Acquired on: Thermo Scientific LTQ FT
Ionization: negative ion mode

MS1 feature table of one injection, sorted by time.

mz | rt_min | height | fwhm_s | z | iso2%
755.109 | 56.77 | 6.1e4 | 15 | 1 | 56
616.176 | 56.77 | 6.0e4 | 22 | 1 | -
803.212 | 56.77 | 5.5e4 | 14 | 1 | -
649.132 | 56.77 | 4.0e4 | 17 | 1 | -
251.035 | 56.77 | 1.5e4 | 20 | - | -
884.248 | 56.79 | 3.0e4 | 17 | 1 | -
223.040 | 56.79 | 2.5e4 | 18 | 1 | -
220.959 | 56.82 | 2.0e4 | 458 | - | -
581.145 | 56.82 | 1.2e4 | 17 | 1 | -
1146.697 | 57.38 | 2.4e4 | 562 | - | -
416.091 | 58.68 | 1.2e4 | 602 | - | -
380.977 | 60.96 | 1.3e4 | 18 | 1 | -
681.300 | 62.91 | 3.2e4 | 15 | 1 | 7
218.962 | 63.25 | 2.0e4 | 194 | - | -
474.264 | 63.60 | 3.5e4 | 14 | 1 | 3
738.512 | 64.08 | 1.8e4 | 511 | 1 | -
220.960 | 64.42 | 1.3e4 | 257 | - | -
474.264 | 64.47 | 1.3e4 | 14 | 1 | -
430.975 | 64.85 | 1.2e4 | 18 | 1 | -
831.508 | 65.20 | 4.6e4 | 469 | - | -
834.527 | 65.20 | 1.2e4 | 489 | - | -
375.295 | 65.29 | 1.3e4 | 505 | 1 | -
619.424 | 65.55 | 1.5e4 | 586 | - | -
595.292 | 65.55 | 1.2e4 | 18 | 1 | -
826.565 | 66.06 | 2.4e4 | 555 | - | -
218.962 | 66.15 | 1.8e4 | 391 | - | -
833.522 | 66.43 | 2.7e4 | 498 | - | -
832.511 | 66.43 | 2.1e4 | 462 | - | -
824.550 | 66.43 | 1.6e4 | 491 | 1 | -
827.569 | 66.43 | 1.1e4 | 550 | 1 | 7
476.280 | 66.88 | 1.2e5 | 15 | 1 | 3
544.268 | 66.88 | 1.6e4 | 15 | 1 | -
279.234 | 66.88 | 1.1e4 | 15 | 1 | -
714.512 | 67.48 | 2.8e4 | 806 | - | -
702.511 | 67.82 | 5.0e4 | 885 | - | -
562.317 | 67.82 | 2.1e4 | 20 | 1 | 4
476.280 | 67.92 | 3.8e4 | 18 | 1 | 2
715.516 | 67.92 | 1.2e4 | 792 | - | -
703.515 | 68.22 | 2.1e4 | 891 | 1 | -
540.334 | 68.93 | 1.5e4 | 46 | 1 | 4
